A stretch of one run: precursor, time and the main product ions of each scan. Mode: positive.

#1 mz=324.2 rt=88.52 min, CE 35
#ProductMz,I %
268.1,100
212.1,5

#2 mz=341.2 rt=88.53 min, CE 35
#ProductMz,I %
325.2,100
307.3,7
301.2,4

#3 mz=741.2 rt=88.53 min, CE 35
#ProductMz,I %
723.4,100
307.1,68
255.1,53
706.1,47
237.3,47
607.3,45
502.1,34
520.3,33
614.1,33
287.5,30
310.4,26
724.1,26
410.5,26
533.2,26
653.3,23
383.3,22
526.4,22
622.6,21

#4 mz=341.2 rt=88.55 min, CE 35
#ProductMz,I %
325.2,100
307.1,8
247.3,4
301.3,3

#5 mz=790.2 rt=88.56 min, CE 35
#ProductMz,I %
281.1,100
370.9,59
429.1,54
341.0,50
445.0,42
502.8,35
355.2,31
267.0,19
771.3,15
772.5,14
435.5,9
248.9,9
527.3,9
264.9,9
296.9,8
740.1,7
518.4,7
309.3,6

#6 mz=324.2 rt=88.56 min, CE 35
#ProductMz,I %
268.1,100
212.0,4

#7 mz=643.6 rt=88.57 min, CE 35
#ProductMz,I %
626.6,100
626.0,53
213.1,50
601.8,48
627.4,48
457.3,44
610.5,39
595.2,38
472.7,35
520.9,33
612.0,31
581.0,31
609.2,29
336.4,28
377.4,28
573.6,25
471.9,25
365.4,24

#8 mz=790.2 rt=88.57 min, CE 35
#ProductMz,I %
281.0,100
504.0,78
430.0,53
428.9,43
371.0,41
355.8,40
503.0,39
282.1,36
267.4,31
372.0,30
355.0,29
341.1,27
325.2,19
296.9,18
248.8,18
741.5,18
773.5,18
731.7,16

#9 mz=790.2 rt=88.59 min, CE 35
#ProductMz,I %
281.1,100
370.8,63
502.8,58
445.0,44
341.1,42
429.1,40
355.1,27
267.0,22
771.5,18
296.9,12
689.5,10
265.0,10
415.2,8
248.9,7
740.2,7
519.1,6
603.4,6
358.2,6

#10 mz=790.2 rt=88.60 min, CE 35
#ProductMz,I %
504.0,100
281.0,87
428.9,80
356.1,77
446.0,69
282.0,60
370.9,51
503.0,49
372.1,46
355.1,41
340.8,36
342.2,34
519.4,34
445.1,30
772.4,27
267.4,24
298.8,24
583.7,24

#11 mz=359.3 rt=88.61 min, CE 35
#ProductMz,I %
341.2,100
251.1,24
297.0,6
265.3,6
120.8,4
151.0,4
271.2,3

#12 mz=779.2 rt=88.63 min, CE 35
#ProductMz,I %
743.6,100
282.1,61
505.0,54
431.6,42
358.1,40
504.1,27
502.9,27
283.0,24
760.6,19
283.9,18
506.1,17
355.1,16
444.9,16
769.5,16
281.1,16
446.0,15
269.0,14
622.7,14

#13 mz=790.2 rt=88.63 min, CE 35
#ProductMz,I %
281.0,100
429.0,78
370.9,59
502.8,49
355.0,42
444.9,38
341.0,35
297.0,24
267.0,23
771.3,15
518.9,15
388.8,14
250.9,13
730.8,9
323.2,9
399.3,8
326.7,8
772.3,8

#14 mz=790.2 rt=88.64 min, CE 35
#ProductMz,I %
281.0,100
504.1,44
282.1,42
429.1,26
445.9,25
372.0,25
772.7,22
356.1,21
341.0,19
745.2,18
342.1,17
773.3,16
265.8,15
445.0,15
371.1,15
249.1,12
681.0,12
519.8,12

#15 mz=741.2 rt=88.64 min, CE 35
#ProductMz,I %
724.5,100
691.9,83
425.4,57
723.5,50
649.2,40
309.3,37
685.6,37
697.7,36
507.3,32
597.4,28
625.4,27
725.1,25
399.9,25
557.6,24
651.6,23
495.3,23
698.4,22
447.5,22

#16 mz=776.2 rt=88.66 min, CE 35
#ProductMz,I %
740.6,100
281.1,59
502.9,51
429.0,46
371.0,32
739.8,29
355.1,14
341.0,14
445.1,13
267.0,10
296.9,9
757.6,8
518.7,7
325.1,6
264.9,6
248.8,6
444.4,5
250.9,5

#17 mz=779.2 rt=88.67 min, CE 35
#ProductMz,I %
282.1,100
743.0,94
504.9,86
431.1,83
505.9,83
743.8,79
281.1,77
760.4,71
429.2,38
430.3,37
779.6,34
519.9,33
761.3,33
691.5,33
341.1,31
283.2,31
372.0,29
711.3,28

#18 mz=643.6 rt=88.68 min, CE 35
#ProductMz,I %
626.8,100
336.7,72
336.0,46
337.5,36
608.5,30
558.8,24
621.1,24
429.3,23
291.3,23
371.3,21
353.1,20
594.5,19
609.2,18
599.3,18
396.4,16
619.3,15
583.5,14
487.4,12

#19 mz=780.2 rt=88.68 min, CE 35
#ProductMz,I %
506.3,100
744.3,98
283.0,61
761.4,31
505.1,31
745.0,30
282.1,29
344.1,27
430.9,26
357.1,23
741.9,22
507.2,22
432.1,22
420.4,21
662.9,21
735.4,21
273.1,21
747.2,21

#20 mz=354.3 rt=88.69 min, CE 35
#ProductMz,I %
313.1,100
331.1,46
336.2,27
295.0,6
309.4,6
337.3,4
267.0,3

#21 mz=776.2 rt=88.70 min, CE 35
#ProductMz,I %
740.2,100
502.9,91
281.0,90
740.9,60
429.1,43
355.1,37
370.9,36
341.0,33
444.9,27
415.0,15
518.9,13
297.1,12
267.0,11
325.0,10
264.9,9
248.9,9
250.9,6
388.8,6

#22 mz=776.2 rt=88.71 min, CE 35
#ProductMz,I %
742.3,100
281.0,84
431.1,82
283.1,64
504.9,45
341.0,40
371.0,40
282.0,39
502.8,37
428.9,35
521.1,34
372.7,33
444.8,32
446.9,30
267.1,30
343.1,27
503.9,26
269.0,23

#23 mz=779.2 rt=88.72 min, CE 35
#ProductMz,I %
743.7,100
505.8,54
284.0,41
760.3,40
504.9,38
282.0,36
521.9,33
430.9,32
742.5,28
281.0,23
283.0,19
267.0,18
341.1,18
445.9,17
504.2,17
298.0,17
371.9,16
372.8,16

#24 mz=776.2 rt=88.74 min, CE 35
#ProductMz,I %
740.5,100
502.9,59
281.1,57
429.0,33
370.9,23
355.1,17
445.0,16
341.0,13
267.0,12
297.1,10
249.0,8
250.9,6
298.5,6
519.1,6
518.5,5
757.8,3
732.4,3

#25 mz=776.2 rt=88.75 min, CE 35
#ProductMz,I %
281.1,100
504.9,69
742.7,67
371.0,33
503.9,26
357.1,25
502.9,23
431.0,23
373.1,21
447.0,21
283.2,20
444.9,18
269.1,17
282.1,16
355.1,16
760.1,15
446.1,15
296.8,14

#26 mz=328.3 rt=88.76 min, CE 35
#ProductMz,I %
310.2,100
282.2,9
250.2,6
292.2,4
228.0,4
214.0,4
249.2,4
297.1,4
213.0,4
279.2,3

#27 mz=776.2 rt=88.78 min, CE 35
#ProductMz,I %
742.6,100
281.0,72
504.8,70
357.1,41
431.1,39
282.0,39
283.1,35
446.9,34
503.9,33
267.1,28
430.2,28
370.9,25
503.0,24
355.2,23
429.1,20
741.6,19
342.9,19
521.0,17

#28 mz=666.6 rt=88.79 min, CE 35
#ProductMz,I %
648.3,100
591.7,47
625.0,30
606.3,27
496.1,24
631.1,23
620.1,20
603.5,20
602.4,20
445.4,18
378.3,17
462.4,16
599.8,15
311.6,14
649.6,13
465.0,13
330.3,11
303.2,8

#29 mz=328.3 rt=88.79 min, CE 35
#ProductMz,I %
310.2,100
282.3,12
213.9,8
297.3,6
250.2,5
228.1,4
292.2,4

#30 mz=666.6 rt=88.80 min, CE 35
#ProductMz,I %
649.3,100
655.1,48
650.4,37
645.3,36
626.4,28
613.3,24
635.8,24
593.4,24
415.8,22
516.9,21
437.2,21
610.8,21
323.5,19
631.1,18
265.2,18
453.0,17
465.1,16
339.1,16

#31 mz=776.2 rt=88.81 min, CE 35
#ProductMz,I %
741.6,100
281.1,63
429.0,37
740.6,35
503.2,32
504.0,28
430.1,21
282.0,20
445.0,18
355.1,16
371.1,14
445.9,14
268.1,11
296.8,10
342.0,8
341.1,8
518.7,8
372.1,7

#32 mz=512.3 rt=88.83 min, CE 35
#ProductMz,I %
495.2,100
494.3,68
468.1,41
465.4,38
477.4,31
356.4,29
385.7,28
405.4,28
497.7,23
456.0,17
354.3,17
341.1,16
485.3,16
403.0,15
482.9,14
415.2,14
493.6,13
346.2,13

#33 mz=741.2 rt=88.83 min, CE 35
#ProductMz,I %
328.8,100
722.3,99
741.2,58
341.4,53
691.0,43
704.8,34
457.4,33
708.2,31
666.4,28
695.1,27
723.2,27
413.2,27
437.0,25
478.2,23
309.5,22
569.6,21
683.5,21
349.2,21

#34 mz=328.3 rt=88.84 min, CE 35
#ProductMz,I %
310.1,100
250.3,9
282.2,8
297.3,7
214.0,6
292.2,6
213.1,4
228.1,3
128.9,3

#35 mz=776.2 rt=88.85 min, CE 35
#ProductMz,I %
741.6,100
281.1,34
282.0,34
740.7,31
504.0,23
429.1,22
502.8,22
341.1,20
355.1,20
342.1,18
372.0,12
268.0,11
445.9,11
370.9,9
518.8,9
731.4,8
725.6,8
430.1,8

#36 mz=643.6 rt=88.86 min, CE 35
#ProductMz,I %
335.4,100
643.6,71
625.3,63
597.1,41
626.7,31
455.0,25
509.6,19
311.2,18
381.5,18
609.1,17
309.0,16
363.7,15
313.1,14
318.2,13
496.4,12
389.4,12
332.3,11
267.0,11

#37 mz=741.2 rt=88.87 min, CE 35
#ProductMz,I %
723.0,100
722.0,55
349.2,49
313.0,40
429.3,38
724.0,35
549.3,34
705.0,34
593.8,33
690.1,29
681.7,26
285.2,25
719.5,24
445.4,24
309.5,23
546.5,23
351.1,23
432.1,21

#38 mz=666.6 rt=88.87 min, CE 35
#ProductMz,I %
649.2,100
407.1,42
633.4,38
579.9,32
621.1,31
649.9,31
323.2,29
320.9,25
395.3,22
609.5,21
468.9,20
431.1,20
563.3,19
631.3,19
389.3,18
385.2,16
626.3,15
509.4,15

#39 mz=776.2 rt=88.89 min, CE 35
#ProductMz,I %
741.6,100
281.1,41
503.9,39
740.4,37
429.0,34
502.8,27
444.9,26
355.1,20
446.0,18
372.0,15
518.9,15
370.9,14
429.9,14
281.9,13
342.1,12
268.0,11
266.9,10
520.0,9

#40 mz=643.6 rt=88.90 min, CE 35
#ProductMz,I %
335.4,100
336.5,40
625.6,39
624.8,37
643.5,30
626.4,22
579.2,15
206.9,12
308.3,12
569.3,12
423.3,11
615.5,11
291.1,11
337.4,10
580.1,10
441.1,9
592.9,9
341.2,8

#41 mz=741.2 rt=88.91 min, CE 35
#ProductMz,I %
689.3,100
723.3,72
722.5,53
442.1,35
594.6,30
625.5,29
547.9,27
651.1,25
478.4,25
724.0,25
505.2,24
663.4,22
487.4,21
344.5,18
518.6,16
637.9,16
269.1,15
297.4,15

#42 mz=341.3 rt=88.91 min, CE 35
#ProductMz,I %
325.2,100
307.3,4
301.2,4
247.1,3

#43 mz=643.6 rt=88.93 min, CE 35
#ProductMz,I %
335.5,100
336.4,82
625.3,74
597.5,33
626.3,25
607.7,18
345.5,18
503.3,15
267.0,13
313.1,13
643.4,13
425.0,13
560.6,12
581.3,11
429.4,11
579.5,11
321.0,10
501.3,10

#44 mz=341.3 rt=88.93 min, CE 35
#ProductMz,I %
325.2,100
307.2,6
108.9,4

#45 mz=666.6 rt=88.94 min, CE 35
#ProductMz,I %
649.4,100
650.3,25
499.3,21
610.4,16
367.9,15
639.1,14
220.9,13
252.1,11
621.0,11
614.1,10
325.1,10
485.1,9
453.3,9
635.3,8
389.0,8
403.4,8
329.3,7
539.2,7

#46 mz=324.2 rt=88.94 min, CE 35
#ProductMz,I %
268.1,100
212.2,3

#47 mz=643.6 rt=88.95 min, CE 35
#ProductMz,I %
336.2,100
626.4,95
627.1,70
621.1,46
591.1,43
612.5,40
599.8,38
337.4,37
613.3,35
595.1,35
429.3,30
584.9,25
308.9,24
557.2,22
327.3,22
609.5,22
533.4,22
549.8,21

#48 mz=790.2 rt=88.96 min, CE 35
#ProductMz,I %
281.1,100
355.0,45
371.0,45
502.8,35
445.0,29
341.1,29
429.0,26
267.1,17
325.0,15
297.0,13
740.3,10
265.1,9
393.2,5
771.6,5
754.6,5
248.9,5
518.7,5
790.6,5

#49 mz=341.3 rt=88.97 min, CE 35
#ProductMz,I %
325.2,100
307.1,5
108.8,4
301.2,3

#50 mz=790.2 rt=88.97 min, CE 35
#ProductMz,I %
281.0,100
341.0,74
371.9,58
503.8,52
370.9,51
355.0,50
430.1,42
282.0,41
445.0,41
772.5,34
266.9,29
593.3,28
356.0,27
446.0,25
773.4,25
250.9,24
429.1,22
730.7,21

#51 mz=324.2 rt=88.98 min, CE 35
#ProductMz,I %
268.1,100
212.0,4

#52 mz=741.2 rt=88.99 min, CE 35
#ProductMz,I %
724.5,100
721.1,57
295.2,57
650.5,54
723.7,53
679.3,52
586.1,48
453.3,45
647.3,39
610.3,35
663.5,34
641.9,31
556.8,31
682.8,30
551.7,29
682.0,29
597.2,29
425.1,25

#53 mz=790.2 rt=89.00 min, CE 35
#ProductMz,I %
281.0,100
503.0,73
429.1,45
445.0,39
355.1,37
370.9,37
267.0,26
341.0,25
248.9,24
298.8,14
772.4,12
251.0,12
518.9,11
731.8,10
414.8,9
740.4,9
771.4,8
325.1,8

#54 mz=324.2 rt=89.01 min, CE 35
#ProductMz,I %
268.1,100
212.0,3

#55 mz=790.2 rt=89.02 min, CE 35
#ProductMz,I %
281.0,100
371.0,56
282.0,52
446.1,42
429.0,32
341.0,29
356.0,28
430.0,27
504.0,21
298.7,21
709.0,20
267.1,20
445.1,18
264.9,15
372.1,15
342.1,15
503.0,14
773.1,13

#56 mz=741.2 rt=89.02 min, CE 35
#ProductMz,I %
723.3,100
724.5,98
711.2,34
413.0,33
297.4,31
323.2,29
417.5,29
706.6,27
583.2,26
321.2,25
553.6,24
601.2,24
505.1,23
667.3,23
649.3,22
595.2,22
588.0,21
404.3,21

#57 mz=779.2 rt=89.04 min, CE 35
#ProductMz,I %
743.6,100
282.9,63
505.0,33
446.0,28
505.7,28
281.1,27
430.2,26
372.2,24
357.1,24
520.8,24
432.2,21
445.1,17
325.3,16
504.0,16
250.2,15
299.3,14
267.0,13
297.9,12

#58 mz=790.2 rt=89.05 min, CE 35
#ProductMz,I %
281.1,100
341.0,32
502.9,28
428.9,28
355.1,28
370.9,25
445.0,25
267.1,17
265.0,16
518.9,9
740.7,8
771.5,8
772.9,8
358.3,7
743.8,6
250.9,6
249.0,5
547.4,5

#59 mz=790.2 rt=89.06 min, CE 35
#ProductMz,I %
281.1,100
430.0,73
356.1,64
371.0,57
282.1,54
502.9,45
446.0,45
429.1,42
773.0,38
371.9,37
355.1,34
266.9,24
504.0,24
342.2,21
520.1,20
444.8,17
518.7,16
451.9,13

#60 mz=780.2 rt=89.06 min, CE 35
#ProductMz,I %
744.3,100
507.2,57
504.9,52
283.0,49
372.1,49
738.3,47
431.8,46
506.3,46
431.2,41
719.5,40
763.2,38
373.0,35
761.3,35
343.1,33
357.1,32
356.4,27
284.1,27
354.9,27

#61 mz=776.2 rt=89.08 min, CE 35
#ProductMz,I %
740.5,100
281.0,75
503.1,38
429.0,31
371.0,30
445.0,27
355.1,27
296.9,12
341.0,11
267.0,11
518.9,11
298.8,8
250.9,5
249.0,5
265.1,5
388.5,4
757.6,3
415.0,3

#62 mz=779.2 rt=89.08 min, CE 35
#ProductMz,I %
743.5,100
505.9,88
281.1,68
283.1,61
282.1,56
505.1,56
447.9,49
503.8,49
432.2,47
356.2,44
372.3,42
342.6,34
373.9,34
355.2,28
431.1,28
778.9,27
296.7,26
265.2,24

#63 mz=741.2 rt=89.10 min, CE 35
#ProductMz,I %
681.3,100
724.4,95
723.3,63
696.1,60
725.4,49
395.1,41
207.4,33
470.3,30
461.1,26
613.6,26
605.2,25
517.6,25
437.1,24
541.7,24
532.8,23
642.6,23
371.1,21
674.5,21

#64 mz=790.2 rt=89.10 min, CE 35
#ProductMz,I %
281.0,100
282.0,97
283.2,89
340.9,68
431.0,67
503.4,60
446.8,51
429.4,45
355.1,43
504.9,42
299.1,36
356.0,34
775.3,33
373.1,31
357.2,29
445.0,29
372.4,29
407.3,29

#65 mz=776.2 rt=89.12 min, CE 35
#ProductMz,I %
740.6,100
502.9,63
281.1,62
428.9,47
355.1,31
370.9,31
341.1,26
739.9,25
267.1,22
445.0,20
298.9,9
518.9,8
265.0,8
757.5,8
325.0,7
758.6,7
429.5,6
296.9,6

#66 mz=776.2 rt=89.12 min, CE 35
#ProductMz,I %
281.1,100
742.9,86
504.9,78
283.1,74
502.9,54
282.1,47
742.2,44
430.9,43
371.0,41
503.9,37
341.1,34
429.9,33
357.1,29
372.9,27
356.2,27
447.1,26
343.1,26
268.1,25

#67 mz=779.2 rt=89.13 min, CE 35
#ProductMz,I %
743.6,100
430.0,43
282.1,39
299.1,34
431.9,33
505.8,32
431.0,31
283.1,28
371.9,27
504.9,25
504.0,24
370.9,23
445.6,20
281.1,18
447.9,17
251.1,16
327.0,16
356.0,15

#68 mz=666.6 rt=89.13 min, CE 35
#ProductMz,I %
648.4,100
649.5,80
643.1,43
631.2,37
615.4,34
536.3,24
566.5,22
545.4,21
497.6,21
235.3,20
402.4,20
612.5,18
622.0,18
423.0,17
397.1,16
666.5,15
379.2,15
413.6,14

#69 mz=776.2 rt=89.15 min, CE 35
#ProductMz,I %
740.7,100
281.1,46
502.9,40
429.1,31
371.0,18
444.9,18
355.1,14
739.9,13
341.1,12
248.9,8
325.0,7
267.1,6
519.1,6
265.1,4
358.8,4
415.0,4
518.5,3
758.7,3

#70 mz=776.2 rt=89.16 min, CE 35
#ProductMz,I %
742.4,100
505.1,45
281.0,43
283.1,35
504.2,30
282.3,28
371.0,28
502.9,18
431.1,18
355.2,16
341.0,16
430.3,16
298.7,15
447.0,15
373.0,14
342.9,14
444.9,13
445.9,12

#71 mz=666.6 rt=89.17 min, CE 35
#ProductMz,I %
648.4,100
649.3,92
612.8,30
537.6,29
609.6,24
599.1,23
630.2,23
631.3,22
555.2,18
263.3,17
605.1,16
581.5,16
318.6,16
501.0,14
307.2,14
428.4,14
312.6,12
350.2,11

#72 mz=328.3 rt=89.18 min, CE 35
#ProductMz,I %
310.2,100
282.3,11
297.3,7
250.2,7
228.1,6
214.1,6
292.3,5
279.1,4
129.9,3
327.9,3

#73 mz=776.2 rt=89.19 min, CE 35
#ProductMz,I %
281.0,100
505.0,61
502.9,60
742.7,54
444.9,53
283.1,49
282.1,44
503.8,43
447.1,42
355.2,42
430.0,40
429.1,37
373.1,34
430.9,32
296.9,28
742.0,26
341.0,22
342.5,21

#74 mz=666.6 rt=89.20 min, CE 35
#ProductMz,I %
649.3,100
648.2,98
605.3,35
639.4,32
609.4,30
631.0,29
418.7,27
630.2,26
294.9,19
538.8,18
318.3,15
617.0,15
299.3,15
337.2,15
567.2,14
571.2,14
621.2,14
657.4,14

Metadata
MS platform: LTQ-FT (Thermo Fisher Scientific)
This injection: blank or medium control
Dataset: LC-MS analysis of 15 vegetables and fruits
